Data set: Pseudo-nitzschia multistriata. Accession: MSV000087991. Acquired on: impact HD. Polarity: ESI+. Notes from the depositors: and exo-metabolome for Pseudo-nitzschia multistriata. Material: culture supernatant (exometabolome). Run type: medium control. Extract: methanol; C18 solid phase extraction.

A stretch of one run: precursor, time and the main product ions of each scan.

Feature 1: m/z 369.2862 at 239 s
High (> 25 %) at m/z 369.287.
Mid (5–25 %) at m/z 268.960,284.992,299.046.
Low (≤ 5 %) at m/z 72.999,91.014,167.026,169.005,266.979,283.014,285.994,300.047,303.004,355.059.

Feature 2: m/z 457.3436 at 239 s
High (> 25 %) at m/z 457.344.
Mid (5–25 %) at m/z 142.088,160.102,455.326.
Low (≤ 5 %) at m/z 71.997,95.043,143.092,161.104,195.113,207.112,325.150,454.290.

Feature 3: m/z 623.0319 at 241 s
High (> 25 %) at m/z 283.245,477.983,540.004,558.013,623.033.
Mid (5–25 %) at m/z 289.925,331.939,351.948,393.959,413.969,415.962,455.982,475.987,541.004.

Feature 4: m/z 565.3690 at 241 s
High (> 25 %) at m/z 565.369.
Mid (5–25 %) at m/z 151.079,153.058,211.108,283.245,563.354,563.375.
Low (≤ 5 %) at m/z 113.020,123.044,133.067,154.061,175.084,193.096,212.112.

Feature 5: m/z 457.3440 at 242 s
High (> 25 %) at m/z 455.327,457.344.
Low (≤ 5 %) at m/z 95.042,109.062,123.003,123.080,135.082,137.062,151.078,181.059,197.053,267.102,315.145,455.219.

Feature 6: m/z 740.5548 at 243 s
High (> 25 %) at m/z 309.263.
Mid (5–25 %) at m/z 133.049,310.267.
Low (≤ 5 %) at m/z 89.014,177.082,311.269,353.295,411.296,737.454,737.530,738.469,738.525,740.559.

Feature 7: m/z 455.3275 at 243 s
High (> 25 %) at m/z 455.328.
Low (≤ 5 %) at m/z 89.015,95.043,109.026,109.061,111.041,124.037,133.051,135.083,137.099,181.055,237.087,453.326.

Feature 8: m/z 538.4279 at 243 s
High (> 25 %) at m/z 97.022,109.062,113.021,147.083,223.038,283.248,284.991,299.046,355.056,535.268,535.366,536.274,536.384,536.576.

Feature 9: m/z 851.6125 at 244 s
High (> 25 %) at m/z 851.613.
Mid (5–25 %) at m/z 849.598.
Low (≤ 5 %) at m/z 113.021,115.073,117.053,173.124,184.044,848.500,848.539,848.656.

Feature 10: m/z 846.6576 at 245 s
High (> 25 %) at m/z 115.073,117.053,173.124,231.173,437.317,438.322,843.543.
Mid (5–25 %) at m/z 133.050,174.129,175.102,184.047,843.489,844.519,846.654.

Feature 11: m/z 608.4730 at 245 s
High (> 25 %) at m/z 309.264.
Mid (5–25 %) at m/z 95.045,143.072,157.071,177.066,269.119,297.152,310.269,361.223,605.334,605.393,605.442,606.403,606.904.

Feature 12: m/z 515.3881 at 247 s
High (> 25 %) at m/z 513.372,515.387.
Mid (5–25 %) at m/z 95.042,107.046,123.043,128.033,133.051,137.098,145.066,177.084,492.363.
Low (≤ 5 %) at m/z 89.017,181.091,293.119.
